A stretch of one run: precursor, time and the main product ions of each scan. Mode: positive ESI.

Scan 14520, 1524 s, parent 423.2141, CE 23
strong (>30%): 423.2140
medium (5-30%): 58.0136 252.7550 268.7811 368.1050

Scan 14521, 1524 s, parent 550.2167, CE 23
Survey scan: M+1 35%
strong (>30%): 95.9507 104.9327 130.1058 136.8873 150.1354 171.0958 220.8986 229.0905 231.9387 236.2376 488.3589 508.4066

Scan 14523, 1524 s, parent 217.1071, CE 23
strong (>30%): 77.0844 202.0888 217.1064
medium (5-30%): 63.9920 129.9775 214.0417

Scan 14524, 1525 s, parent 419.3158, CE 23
strong (>30%): 51.3600 56.3042 57.1595 59.4113 105.3289 108.5155 159.4266 190.1528 206.8879 300.2961

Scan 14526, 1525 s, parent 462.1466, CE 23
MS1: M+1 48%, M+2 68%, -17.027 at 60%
strong (>30%): 137.8923 150.0983 251.1992 298.9854 390.3502

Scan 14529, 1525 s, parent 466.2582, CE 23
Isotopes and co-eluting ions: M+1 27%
strong (>30%): 86.0943 106.1091 118.1276 122.0712 195.7677

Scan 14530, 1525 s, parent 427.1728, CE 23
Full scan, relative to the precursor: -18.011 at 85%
strong (>30%): 427.1735
medium (5-30%): 54.3279 60.8346 64.2387 75.7118 86.4846 187.8672 379.4756

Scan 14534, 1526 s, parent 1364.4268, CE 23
strong (>30%): 183.8811 217.0140 218.1319 236.1055 322.0394 652.7882 806.7396 1325.5923

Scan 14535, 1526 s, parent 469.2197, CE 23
strong (>30%): 469.2195
medium (5-30%): 141.8323 242.1579 306.8974 366.4286 444.2701

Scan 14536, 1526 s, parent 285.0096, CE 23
strong (>30%): 92.9444 259.0233

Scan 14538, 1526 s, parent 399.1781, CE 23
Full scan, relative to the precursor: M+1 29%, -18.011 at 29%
strong (>30%): 399.1777
weak (<5%): 107.9505 117.1199 241.2667 241.2835 293.9700 327.9233

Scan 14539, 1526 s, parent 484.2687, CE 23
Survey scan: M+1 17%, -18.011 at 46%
strong (>30%): 90.0808 104.9514 172.1583 220.0143 484.2745

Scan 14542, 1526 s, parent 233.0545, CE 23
strong (>30%): 233.0546
medium (5-30%): 80.0960 122.0559 149.9982 202.0156

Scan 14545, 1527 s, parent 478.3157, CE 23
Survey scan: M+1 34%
strong (>30%): 62.2208 64.4053 69.8974 85.4725 127.2867 130.7979 154.7585 157.7649 214.5913 264.3863

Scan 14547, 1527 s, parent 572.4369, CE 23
strong (>30%): 66.9653 80.8694 88.9781 93.8604 118.8570 270.7687 294.8903 438.7909 520.0204

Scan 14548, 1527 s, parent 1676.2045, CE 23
strong (>30%): 465.5205 810.2426 891.7225 924.6317 935.0777 1131.0431 1261.9595 1323.8048 1324.6498 1386.9653 1551.7251 1633.5295 1643.0271 1663.4797

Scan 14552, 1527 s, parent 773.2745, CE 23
strong (>30%): 88.9781 91.9446 256.8651 291.0747 309.8044 341.9742 644.7199

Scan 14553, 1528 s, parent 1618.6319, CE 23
strong (>30%): 381.1639 397.4615 426.9729 596.4342 688.7649 709.0427 1181.3320

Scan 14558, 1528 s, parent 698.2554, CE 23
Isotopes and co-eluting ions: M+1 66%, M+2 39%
strong (>30%): 167.0734 239.0954 295.1032 369.1216 389.8271

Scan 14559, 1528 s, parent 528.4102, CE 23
strong (>30%): 65.0770 139.0603 171.8966 230.1154 238.9282 304.1481 358.3862 382.3802 388.9657 391.3105 433.3934

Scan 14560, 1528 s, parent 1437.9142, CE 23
strong (>30%): 217.9330 343.3498 630.4020 971.6432

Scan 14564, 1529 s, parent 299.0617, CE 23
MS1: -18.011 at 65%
strong (>30%): 70.0048 102.9540 162.9661 172.0165 225.1278 243.0882 299.0619

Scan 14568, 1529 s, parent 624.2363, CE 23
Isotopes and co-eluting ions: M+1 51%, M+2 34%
strong (>30%): 88.9780 133.1251 233.1617 239.0950 411.2332 527.0876

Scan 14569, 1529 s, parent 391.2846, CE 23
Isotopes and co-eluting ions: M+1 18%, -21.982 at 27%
strong (>30%): 55.9573 56.9228 71.8869 92.9375 164.0069 208.1663 226.2054 271.2248 272.3219

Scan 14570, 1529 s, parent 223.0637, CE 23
strong (>30%): 223.0639
medium (5-30%): 51.3319 53.6400 56.9955 57.1250 59.4439 60.4506 78.6549 88.3790 103.7147 113.5546 170.0091

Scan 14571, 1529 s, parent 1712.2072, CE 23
strong (>30%): 186.9546 280.4228 378.1082 395.0934 465.8145 560.4689

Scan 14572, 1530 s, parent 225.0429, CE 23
strong (>30%): 225.0428
medium (5-30%): 52.0033 84.0196

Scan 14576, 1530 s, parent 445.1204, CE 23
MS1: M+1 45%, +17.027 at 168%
strong (>30%): 97.8616 121.0323 170.0343 210.1345 359.0276 371.8185

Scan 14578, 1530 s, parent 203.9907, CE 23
strong (>30%): 203.9904
medium (5-30%): 65.0437 107.1095 115.8545 132.1738

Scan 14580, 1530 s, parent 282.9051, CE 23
strong (>30%): 50.9149 56.0303 62.9438 141.8991 154.0111 165.1771 170.9559 263.1774

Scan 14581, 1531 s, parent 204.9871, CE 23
strong (>30%): 204.9868
medium (5-30%): 88.9780 144.1611

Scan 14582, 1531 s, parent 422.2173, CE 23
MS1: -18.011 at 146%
strong (>30%): 119.0672 154.0511 191.9870 419.0942

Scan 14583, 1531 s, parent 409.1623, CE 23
strong (>30%): 409.1612
medium (5-30%): 88.9780 121.0775 272.0058 330.3313 335.4113

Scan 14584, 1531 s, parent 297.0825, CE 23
strong (>30%): 63.0733 88.9781 149.0453 185.9360

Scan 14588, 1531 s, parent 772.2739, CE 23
strong (>30%): 80.9479 173.0690 200.9559 287.9861 394.7605

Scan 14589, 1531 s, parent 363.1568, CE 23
strong (>30%): 233.0546 363.1569
medium (5-30%): 51.0274 54.9872 88.9779 121.0718 193.1286 329.0447

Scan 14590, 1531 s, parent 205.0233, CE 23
strong (>30%): 205.0230
medium (5-30%): 88.9783 163.0590 174.0826

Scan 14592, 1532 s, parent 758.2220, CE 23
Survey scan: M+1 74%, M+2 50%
strong (>30%): 281.0506 299.0616 355.0695 359.0286 415.0360 429.0884 503.1068
medium (5-30%): 149.0450 167.0558 221.0846 225.0430 239.0951 295.1034 341.0174

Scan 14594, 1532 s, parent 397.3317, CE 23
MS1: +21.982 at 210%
strong (>30%): 66.9630 127.8554 200.0626 230.1454 252.2013 279.3203 380.6986 397.3311

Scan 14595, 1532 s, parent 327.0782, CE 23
strong (>30%): 327.0785
medium (5-30%): 112.1352 130.0379 178.0937

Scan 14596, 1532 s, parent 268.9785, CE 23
strong (>30%): 51.0802 74.8827 92.0166 165.0232 224.2635 235.2309

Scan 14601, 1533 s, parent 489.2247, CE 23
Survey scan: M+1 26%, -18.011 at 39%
strong (>30%): 489.2252
medium (5-30%): 52.8851 53.6048 68.6520 71.3631 89.2684 101.3341 110.8910 138.7692 159.3628 189.9330 247.3809 273.4747 487.6323

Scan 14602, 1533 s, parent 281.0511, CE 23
strong (>30%): 54.2299 58.2606 81.3350 113.7343 121.0049 182.8729 195.7492 212.3965 281.0517

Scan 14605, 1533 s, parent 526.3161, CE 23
strong (>30%): 66.9278 86.8897 123.0375 161.9297 364.9205 372.9788 477.6588

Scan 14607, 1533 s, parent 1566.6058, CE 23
strong (>30%): 199.7165 235.5092 359.5863 381.2606 382.9014 415.5224 492.9192 842.9418 1530.6664

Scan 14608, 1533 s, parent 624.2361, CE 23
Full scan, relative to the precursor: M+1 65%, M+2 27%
strong (>30%): 84.5197 142.5869 508.5356 584.6960 616.1649

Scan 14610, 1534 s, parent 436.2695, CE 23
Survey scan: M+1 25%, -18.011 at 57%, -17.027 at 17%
strong (>30%): 52.9389 53.3195 71.8632 73.3995 74.5924 84.5029 100.0080 179.5628 325.5171

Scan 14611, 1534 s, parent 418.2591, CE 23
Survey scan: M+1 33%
strong (>30%): 55.3395 56.4681 60.2736 61.5315 65.4794 69.7678 72.0016 97.8703 111.2524 282.9052

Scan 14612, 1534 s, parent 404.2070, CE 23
strong (>30%): 50.1534 55.8865 75.9202 87.8120 93.3494 101.8061 116.3753 118.2804 128.3199 173.0844 180.3598 204.6484 237.1294

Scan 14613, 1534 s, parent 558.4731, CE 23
strong (>30%): 130.9555 291.0016 333.3200 461.4441

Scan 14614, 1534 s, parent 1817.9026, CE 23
strong (>30%): 155.4707 256.5381 330.4619 356.5873 726.9295 762.4070 789.5642 805.1351 1059.4166 1174.7748 1408.2874 1771.0979

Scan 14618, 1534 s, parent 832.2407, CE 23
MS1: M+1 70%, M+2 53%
strong (>30%): 355.0700
medium (5-30%): 170.1435 202.8983 221.0841 239.0956 270.8526 281.0507 299.0623 341.0192 359.1316 381.9369 429.0912 468.2963 682.0111

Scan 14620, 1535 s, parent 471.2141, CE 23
strong (>30%): 471.2135
medium (5-30%): 70.0127 243.2425 348.1188

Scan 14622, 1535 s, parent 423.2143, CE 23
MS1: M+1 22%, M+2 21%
strong (>30%): 423.2139
medium (5-30%): 64.9761 95.0191 153.1674 279.7565

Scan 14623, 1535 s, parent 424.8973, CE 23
strong (>30%): 212.8068 266.1528

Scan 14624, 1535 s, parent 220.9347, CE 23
strong (>30%): 90.9766 202.0655
medium (5-30%): 147.0724 147.1745 165.0544 165.2163

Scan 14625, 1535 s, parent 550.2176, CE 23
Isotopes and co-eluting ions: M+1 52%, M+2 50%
strong (>30%): 84.0042 89.0563 128.1355 164.1177 266.7250 475.0319

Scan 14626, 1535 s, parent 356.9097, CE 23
strong (>30%): 91.0572 95.1164 106.1244 112.9049 279.1189 287.0073

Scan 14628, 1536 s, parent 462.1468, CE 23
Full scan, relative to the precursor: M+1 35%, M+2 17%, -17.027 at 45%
strong (>30%): 55.1113 61.4413 67.5334 82.1612 83.1581 87.1594 98.1703 114.7288 148.2990 234.3596 252.5649 294.2177 307.2950 334.8399

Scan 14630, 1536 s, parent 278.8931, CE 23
strong (>30%): 59.0445 70.0851 115.0073 145.1664 195.9030 236.7291

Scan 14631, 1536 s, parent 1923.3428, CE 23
strong (>30%): 186.5853 228.9387 596.9017 760.0024 989.0691 1294.9698 1465.5316

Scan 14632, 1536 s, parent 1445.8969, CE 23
strong (>30%): 320.9899 356.6581 556.8286 705.0771 780.0867 815.8441 934.1901 948.2748

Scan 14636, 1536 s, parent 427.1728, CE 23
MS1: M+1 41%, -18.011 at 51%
strong (>30%): 427.1734
medium (5-30%): 71.0342 116.9744 251.7858 270.0800

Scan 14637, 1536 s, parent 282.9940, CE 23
strong (>30%): 61.0173 64.0967 71.1035 122.8532 191.9745 228.9338

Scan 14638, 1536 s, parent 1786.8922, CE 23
strong (>30%): 154.8620 215.2629 382.5539 419.3367 799.8837 871.2914

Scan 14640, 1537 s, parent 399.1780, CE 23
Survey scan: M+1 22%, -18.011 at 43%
strong (>30%): 399.1776
weak (<5%): 119.1407 208.1140 219.1583 324.0124

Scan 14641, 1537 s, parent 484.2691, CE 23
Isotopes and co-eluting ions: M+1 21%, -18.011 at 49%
strong (>30%): 65.9026 80.9311 103.9542 264.0068 364.0509 407.8049 484.2756

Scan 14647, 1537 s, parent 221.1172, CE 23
strong (>30%): 90.9766 221.1171
medium (5-30%): 50.9546 57.9908 122.0503 138.9278

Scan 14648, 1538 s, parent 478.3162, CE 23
strong (>30%): 195.1611 212.8568 214.2315 255.8828 343.8140

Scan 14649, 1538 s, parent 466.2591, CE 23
strong (>30%): 77.0885 85.8641 99.9490 354.0387 380.8415 420.1353 449.2486

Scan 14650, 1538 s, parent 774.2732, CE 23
strong (>30%): 94.9251 153.9581 164.1822 311.1647 531.4528 560.5390

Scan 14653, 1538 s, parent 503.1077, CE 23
strong (>30%): 281.0508 299.0617 415.0367
medium (5-30%): 92.0503 149.0450 163.1379 201.9812 351.3181 359.0307 382.6640

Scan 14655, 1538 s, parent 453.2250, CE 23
strong (>30%): 453.2245
medium (5-30%): 59.9890 85.9985 126.9935 129.9093 273.2978

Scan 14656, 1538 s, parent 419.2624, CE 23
strong (>30%): 132.0827 132.1319 135.0800 263.9098 278.3036

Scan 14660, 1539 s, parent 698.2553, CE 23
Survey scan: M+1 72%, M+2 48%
strong (>30%): 126.8338 167.1772 185.0143 221.0844 239.0948 295.1035 340.6718 344.6973 369.1214 596.0554

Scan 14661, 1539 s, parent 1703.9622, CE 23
strong (>30%): 640.9709 700.0724 745.1895 918.5208 1421.8649

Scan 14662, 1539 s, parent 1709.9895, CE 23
strong (>30%): 171.3527 275.4321 349.5258 430.8662 535.6548 1312.3976 1447.4941

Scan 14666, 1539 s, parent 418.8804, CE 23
strong (>30%): 69.8971 124.8474 136.0811 279.9033 328.2949 405.9686 410.3838

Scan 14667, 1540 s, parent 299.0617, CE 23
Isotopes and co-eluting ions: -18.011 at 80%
strong (>30%): 197.1421 205.8316 212.2370 225.1276 299.0626

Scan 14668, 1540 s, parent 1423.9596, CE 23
strong (>30%): 154.1030 189.8071 192.1455 275.9055 296.8247 453.2567 492.2641 599.2563

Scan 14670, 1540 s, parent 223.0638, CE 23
strong (>30%): 223.0636
medium (5-30%): 53.9849 54.0672 79.9248 112.8890 132.9439

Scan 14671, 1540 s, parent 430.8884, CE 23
strong (>30%): 73.0470 101.0649 360.0311 361.0264
medium (5-30%): 94.9836 111.1453 136.8848 160.9915

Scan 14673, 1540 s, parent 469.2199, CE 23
strong (>30%): 70.9712 103.9870 469.2198
medium (5-30%): 62.0391 121.8565 247.9148 254.7989 275.9342

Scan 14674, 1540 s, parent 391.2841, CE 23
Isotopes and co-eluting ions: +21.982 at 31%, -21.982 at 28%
strong (>30%): 58.9617 61.5353 62.5340 69.7328 75.9560 103.2211 206.4425 309.5432

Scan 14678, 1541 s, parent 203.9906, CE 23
strong (>30%): 203.9904
medium (5-30%): 47.0755 63.9525 91.0878 112.1146

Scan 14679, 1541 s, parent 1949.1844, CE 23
strong (>30%): 231.0275 269.1729 362.9453 732.0768 959.5698 1001.0044 1117.1998 1158.8497 1240.2131 1275.4722 1297.5975 1882.8152

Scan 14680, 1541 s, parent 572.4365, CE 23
strong (>30%): 83.0573 92.8694 102.8581 104.0416 450.3128

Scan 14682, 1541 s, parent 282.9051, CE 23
strong (>30%): 79.9651 82.0484 202.0656 268.9164

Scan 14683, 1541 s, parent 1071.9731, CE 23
strong (>30%): 164.0725 196.1666 296.6892 354.6924 413.7446 426.8022 496.9057 503.3659 520.9852 609.2227 971.8777

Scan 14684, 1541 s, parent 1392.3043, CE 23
strong (>30%): 153.0190 202.0658 361.7408 370.3783 468.7691 632.8789 635.9283 644.0861 667.7521 1140.0062 1319.9780

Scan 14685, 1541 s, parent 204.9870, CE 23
strong (>30%): 204.9870
medium (5-30%): 88.9782 98.0799

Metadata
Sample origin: Homo sapiens
Instrument: Thermo Orbitrap Exploris 240
Material: cultured fibroblast cells
Treatment: mock infection
Strain: HFF-hTERT fibroblasts
Time: 72 hours post infection
Run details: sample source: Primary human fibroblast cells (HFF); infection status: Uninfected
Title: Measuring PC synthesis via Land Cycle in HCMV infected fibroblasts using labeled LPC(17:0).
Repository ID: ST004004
